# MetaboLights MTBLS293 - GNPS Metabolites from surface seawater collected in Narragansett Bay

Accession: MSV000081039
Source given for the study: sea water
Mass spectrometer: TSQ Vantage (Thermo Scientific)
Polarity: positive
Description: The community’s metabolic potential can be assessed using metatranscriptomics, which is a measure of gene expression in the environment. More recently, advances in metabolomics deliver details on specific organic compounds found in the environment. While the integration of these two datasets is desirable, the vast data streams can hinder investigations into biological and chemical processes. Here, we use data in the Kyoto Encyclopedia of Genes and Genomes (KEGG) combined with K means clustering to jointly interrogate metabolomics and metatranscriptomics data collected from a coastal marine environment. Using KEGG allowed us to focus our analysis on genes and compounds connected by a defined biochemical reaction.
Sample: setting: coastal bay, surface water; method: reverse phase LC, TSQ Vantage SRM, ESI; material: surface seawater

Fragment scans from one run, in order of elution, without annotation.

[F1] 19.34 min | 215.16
69.86:21 71.04:34 81.20:32 82.87:43 109.18:64 115.88:22 120.98:165 127.07:60 155.17:37 157.08:223 159.19:176 168.80:84 170.92:68 172.17:35 173.08:229 173.89:311 175.05:58 179.24:162 183.06:42 187.11:95 194.10:107 197.02:999 198.04:221 214.95:623

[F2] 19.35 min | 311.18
135.03:24 145.05:21 213.03:25 221.09:41 237.05:291 255.04:530 269.96:29 275.45:29 292.42:38 293.04:999 296.04:22 311.06:45

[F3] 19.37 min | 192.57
118.96:98 147.11:24 149.93:128 150.84:174 151.87:999 164.11:22 171.95:429 174.13:67 174.97:76 180.61:40 192.23:48

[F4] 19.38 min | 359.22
108.92:95 119.08:20 143.01:26 145.08:75 161.10:80 171.07:97 179.03:114 187.03:51 189.02:199 192.99:25 197.04:34 281.11:26 285.16:23 305.22:22 312.99:41 317.79:49 322.88:30 323.41:25 341.14:999 342.22:25

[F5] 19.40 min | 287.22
91.05:63 95.11:49 113.03:20 140.85:80 147.05:90 149.24:41 158.93:372 167.06:84 173.11:21 181.03:75 184.95:32 192.92:49 198.89:80 210.83:95 228.30:30 229.90:51 231.03:35 232.40:82 241.34:50 242.09:226 244.32:67 245.13:318 245.80:548 250.24:52 251.26:321 252.11:30 255.28:53 260.33:49 268.51:159 269.22:999 270.10:160 272.20:57 287.44:205

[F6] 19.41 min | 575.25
173.00:107 189.12:32 197.22:22 201.21:24 204.28:205 211.01:63 229.45:70 239.11:510 257.27:472 273.13:28 294.85:93 317.13:37 318.94:190 320.71:208 331.21:192 333.14:53 344.45:35 349.33:799 355.12:42 365.11:21 395.06:472 402.79:41 409.16:117 436.58:47 445.55:30 476.73:153 507.37:65 515.18:78 516.56:24 528.99:70 531.28:39 533.71:34 555.82:42 557.32:999

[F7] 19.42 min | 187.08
75.95:5 77.23:10 87.97:82 91.07:25 94.94:30 96.87:25 102.11:6 105.11:21 111.00:17 114.84:55 116.11:9 124.91:57 126.93:12 129.03:10 130.32:22 131.00:118 132.15:8 135.10:9 136.93:22 141.07:45 142.96:58 143.95:15 145.02:33 145.85:192 146.99:7 153.04:8 154.97:59 159.18:34 163.97:11 166.21:43 169.06:93 170.22:5 187.05:999

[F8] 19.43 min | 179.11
56.82:619 88.94:77 107.03:35 116.07:43 119.02:74 133.07:86 137.16:20 137.92:106 149.88:80 150.98:999 158.64:147 161.12:134 163.94:43 179.08:280

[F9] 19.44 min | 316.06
147.12:70 151.06:20 172.07:67 186.06:46 187.02:21 189.88:19 201.30:20 205.20:32 237.31:62 241.19:135 242.21:113 255.03:32 256.15:86 258.38:87 259.14:70 269.41:54 271.06:327 272.85:86 274.03:96 274.73:67 279.56:132 280.36:29 287.30:23 297.56:31 298.08:611 299.06:148 303.98:97 316.33:999

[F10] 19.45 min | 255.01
87.88:999 100.00:21 130.18:121 135.20:91 172.15:30 172.96:24 176.92:28 194.99:50 197.30:28 198.05:26 198.98:69 208.98:34 210.18:45 213.15:67 213.87:26 219.18:27 221.92:27 227.11:34 234.32:57 236.17:27 237.05:383 237.96:29 255.23:62

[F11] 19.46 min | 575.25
239.17:198 240.15:278 257.30:875 258.27:288 293.17:24 318.92:309 319.83:124 320.90:358 331.36:59 332.30:218 342.75:36 349.22:354 350.28:624 391.11:167 395.07:243 396.60:220 505.16:130 518.95:94 538.26:999 557.05:536 558.20:709 559.46:515

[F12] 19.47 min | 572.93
255.19:42 316.95:185 317.92:178 318.89:999 320.01:48 357.23:25 359.76:50 449.31:31 526.89:36 536.07:20 573.15:23

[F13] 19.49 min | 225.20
83.00:32 95.04:21 97.93:30 99.96:999 104.95:92 115.81:29 140.26:35 143.05:106 147.09:102 148.94:54 153.18:25 165.07:39 165.89:90 167.23:80 168.82:22 170.89:26 175.05:40 176.99:164 178.05:364 179.12:931 183.16:162 183.89:312 184.78:21 192.99:66 197.45:43 204.23:104 207.01:231 207.79:32 225.15:369

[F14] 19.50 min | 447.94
148.97:82 191.03:81 219.42:34 221.16:167 223.25:224 225.35:440 236.86:83 241.23:229 263.33:45 277.05:543 278.17:328 285.23:459 298.88:66 313.33:147 324.58:41 331.39:410 342.12:127 355.09:779 375.29:166 401.08:289 402.45:196 404.08:166 405.53:78 409.04:338 421.00:122 429.21:999 430.50:188 448.12:646

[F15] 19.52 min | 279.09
125.96:33 166.96:51 171.24:25 183.22:30 187.23:41 198.18:26 201.04:516 201.99:999 205.99:37 220.28:79 220.88:36 223.24:23 225.26:50 237.03:27 237.91:33 238.91:131 243.56:66 245.37:41 252.33:35 256.74:27 259.00:35 262.14:151 263.04:48 265.24:53 279.07:152

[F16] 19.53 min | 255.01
87.91:999 88.85:374 92.80:54 97.01:27 100.14:52 102.95:27 114.97:65 123.09:35 130.20:251 131.07:57 137.10:28 142.84:37 171.31:62 174.11:33 179.11:62 183.16:27 193.97:85 195.97:56 197.15:34 199.06:139 200.22:101 210.25:38 211.12:26 213.02:157 214.84:497 219.31:27 227.05:22 228.01:33 232.38:78 235.37:46 237.19:498 238.19:171 239.30:93 240.36:121 248.48:23 255.33:66

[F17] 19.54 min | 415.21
118.99:999 126.98:87 133.12:93 183.01:40 217.01:29 238.56:84 245.15:37 246.86:55 251.95:22 258.93:41 266.14:42 276.92:111 279.25:38 287.72:35 295.04:377 302.14:100 309.35:30 328.11:32 333.00:28 341.36:35 343.98:37 347.56:31 351.12:25 355.23:24 369.40:54 370.40:25 374.57:70 379.20:33 384.12:123 396.48:24 397.40:45 415.36:202

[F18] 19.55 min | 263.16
84.86:37 110.93:29 131.09:61 133.25:26 142.96:26 147.16:94 149.23:97 159.12:172 161.00:156 171.19:30 174.92:33 177.05:132 179.18:49 182.64:25 185.17:20 197.26:26 199.14:91 202.85:30 205.13:21 207.07:47 209.05:46 217.06:178 220.90:29 227.20:370 235.16:37 243.05:31 245.11:999 251.20:35 263.22:44

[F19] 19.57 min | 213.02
69.87:32 80.99:25 83.03:27 86.12:21 88.03:96 91.04:27 94.03:134 95.13:70 107.09:64 112.17:59 118.94:85 121.12:21 125.92:32 137.21:151 139.07:22 153.19:79 157.07:38 163.14:53 166.75:999 167.38:64 169.13:21 169.69:39 170.20:52 170.99:113 171.97:176 177.03:193 185.06:69 192.54:34 194.21:89 195.06:675 195.79:23 196.38:57 200.86:76 213.10:379

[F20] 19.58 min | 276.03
81.37:39 88.79:28 92.89:80 128.07:55 134.78:21 140.28:30 163.15:61 174.20:34 183.11:58 196.17:40 196.95:33 199.26:61 203.10:65 216.28:26 219.20:21 223.23:97 225.16:38 229.07:44 230.92:137 231.72:65 233.05:69 234.96:999 238.90:59 247.11:70 248.29:81 249.06:85 252.95:72 255.54:27 257.20:167 258.14:269 259.16:62 276.12:292

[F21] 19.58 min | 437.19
171.17:65 190.11:24 227.22:113 229.19:72 246.88:22 256.72:61 260.13:22 260.78:39 273.01:166 280.28:33 281.12:852 292.17:46 292.93:61 302.62:36 303.15:781 304.30:176 324.03:43 336.90:76 339.36:31 353.89:74 355.95:51 362.44:120 369.30:86 373.12:52 377.21:160 378.58:29 391.01:999 391.73:464 392.37:134 393.04:93 405.00:31 406.95:205 409.01:931 410.04:50 418.99:177 437.23:118

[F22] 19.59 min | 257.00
87.91:999 89.87:611 100.00:38 113.12:23 115.15:40 137.07:59 137.98:26 142.76:52 143.34:31 155.03:31 158.29:40 165.07:21 181.24:39 192.93:30 194.12:23 198.82:46 202.98:23 207.14:32 211.26:64 213.02:40 214.15:107 214.97:96 215.76:80 224.92:50 229.35:22 229.97:26 234.22:47 236.08:77 237.67:52 238.19:310 239.15:519 241.11:24 244.18:83 257.25:176

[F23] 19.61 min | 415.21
118.90:999 120.04:830 133.21:283 151.30:69 189.17:272 199.41:254 202.38:312 228.72:95 237.36:410 243.05:105 245.37:419 260.19:102 277.96:526 279.95:52 295.40:267 296.12:209 296.86:129 300.38:173 319.17:38 328.24:236 329.13:78 352.97:69 359.08:48 362.92:260 369.61:227 370.37:200 374.58:40 375.33:509 377.93:272 380.50:198 381.09:196 387.33:151 388.53:142 397.22:261 398.30:933 402.67:34

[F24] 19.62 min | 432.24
275.12:48 338.82:85 352.37:39 356.30:104 360.73:162 371.33:49 373.39:179 375.18:430 380.03:40 387.08:661 391.20:46 391.80:104 392.40:66 403.21:38 404.07:234 409.21:46 412.24:72 413.12:32 414.63:52 415.28:147 416.01:999 417.87:166

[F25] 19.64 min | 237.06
121.08:89 122.43:157 122.96:70 135.05:59 137.16:121 140.95:61 149.28:54 159.19:70 160.19:83 162.93:49 164.21:62 166.77:53 171.25:21 173.28:55 177.12:83 179.18:275 179.97:311 181.08:97 186.79:28 191.02:333 195.22:358 195.97:343 200.98:119 205.09:67 208.16:92 209.16:187 216.49:105 219.11:999 220.30:130 237.07:719

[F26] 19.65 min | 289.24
107.04:20 144.53:84 145.16:165 146.12:26 158.97:63 169.08:165 180.15:86 190.00:93 215.04:90 218.70:41 220.89:257 221.95:61 225.31:143 228.31:73 230.29:184 231.21:119 233.13:97 243.21:110 247.01:48 247.71:454 253.35:103 261.13:144 265.79:32 271.16:999 272.19:164 278.02:74 279.65:128 281.32:63 289.24:147

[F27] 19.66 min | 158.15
56.80:16 76.00:41 101.98:464 106.89:28 116.12:24 116.90:233 129.95:13 137.82:13 140.00:20 146.29:17 158.07:999

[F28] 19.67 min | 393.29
125.20:56 148.93:999 149.90:745 151.01:193 167.14:62 167.97:133 169.05:166 197.00:89 219.13:50 260.37:48 263.13:52 278.90:178 279.95:113 281.17:397 287.00:120 293.31:201 295.96:56 309.30:44 310.21:51 310.81:126 320.97:130 322.25:184 331.12:61 333.23:88 352.03:188 361.24:128 375.18:146 375.75:32 393.11:395

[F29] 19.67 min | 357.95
119.03:24 150.91:30 239.20:20 261.04:24 268.33:45 276.05:122 289.90:40 312.00:32 313.23:37 316.87:999 327.19:30 339.25:154 340.39:126 343.17:45

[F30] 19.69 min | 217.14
73.01:58 145.01:37 147.04:24 151.89:25 156.92:194 171.07:44 175.00:289 175.95:79 185.05:999 188.10:31 189.07:124 196.29:72 199.10:159 202.93:153 203.58:24 204.68:63 217.10:210

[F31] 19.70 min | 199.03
66.97:144 68.93:429 70.93:140 72.04:162 79.02:164 80.96:439 82.91:652 84.00:60 85.95:136 92.93:318 94.95:300 95.90:110 97.01:749 97.98:87 99.90:219 106.97:449 108.08:61 109.07:122 111.06:288 112.17:79 114.03:213 121.00:344 122.09:54 123.11:73 125.11:105 128.11:188 135.15:109 136.98:56 139.06:115 156.20:97 157.00:91 157.95:521 163.09:125 180.07:88 181.08:230 199.14:999

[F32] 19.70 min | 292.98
111.33:30 129.05:38 176.16:21 177.15:40 192.84:34 205.08:47 209.20:78 215.95:34 217.09:29 219.14:999 220.14:150 226.95:20 228.71:23 233.22:95 237.00:29 248.05:56 248.99:62 250.09:26 251.01:152 256.29:31 261.04:54 265.33:37 272.46:23 274.15:42 275.21:329 276.25:44 293.08:72

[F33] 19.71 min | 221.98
106.03:22 113.96:35 118.89:118 121.05:23 132.11:55 134.09:47 135.25:37 137.02:60 151.82:122 161.14:160 162.20:35 163.02:116 165.03:29 166.03:140 174.97:70 177.04:69 178.19:230 180.09:273 180.91:609 184.21:409 185.18:284 185.75:35 193.21:190 194.10:47 198.79:18 201.17:97 203.22:210 204.07:289 205.34:55 207.04:82 222.14:999

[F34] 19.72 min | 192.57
118.97:115 136.93:132 149.90:132 150.85:197 151.85:999 164.08:34 164.82:22 171.81:302 174.09:60 175.08:46

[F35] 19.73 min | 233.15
129.03:31 135.79:21 151.01:128 164.76:22 172.95:30 190.92:999 191.85:66 192.86:46 204.30:32 205.23:20 208.95:22 215.01:259 215.87:140 217.22:66 233.28:120

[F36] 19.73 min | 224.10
165.02:55 176.94:193 178.03:999 182.94:104 203.11:31

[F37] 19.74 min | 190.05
145.03:26 147.93:67 148.95:999 158.43:66 162.10:72 169.01:135 172.11:58 177.76:56 190.13:156

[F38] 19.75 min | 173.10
66.88:70 94.91:601 116.06:19 117.15:20 128.94:95 130.09:46 131.01:151 131.90:606 142.93:202 144.99:871 151.89:48 154.97:172 158.02:35 169.84:20 173.00:999

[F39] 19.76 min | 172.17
72.00:18 88.03:20 88.93:220 90.00:120 101.00:17 115.98:119 125.85:87 130.07:290 130.92:64 144.04:13 151.48:571 152.09:39 153.95:47 154.87:103 160.38:259 169.25:12 172.08:999

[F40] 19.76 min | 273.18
104.05:24 133.15:110 147.07:25 166.98:203 173.16:80 193.42:33 199.16:31 203.10:29 209.55:41 210.31:21 212.83:64 213.42:46 215.07:47 215.97:44 217.01:42 227.17:129 227.90:999 229.13:32 231.24:95 232.19:30 241.22:35 242.22:24 253.29:26 255.07:433 256.19:50 273.36:157
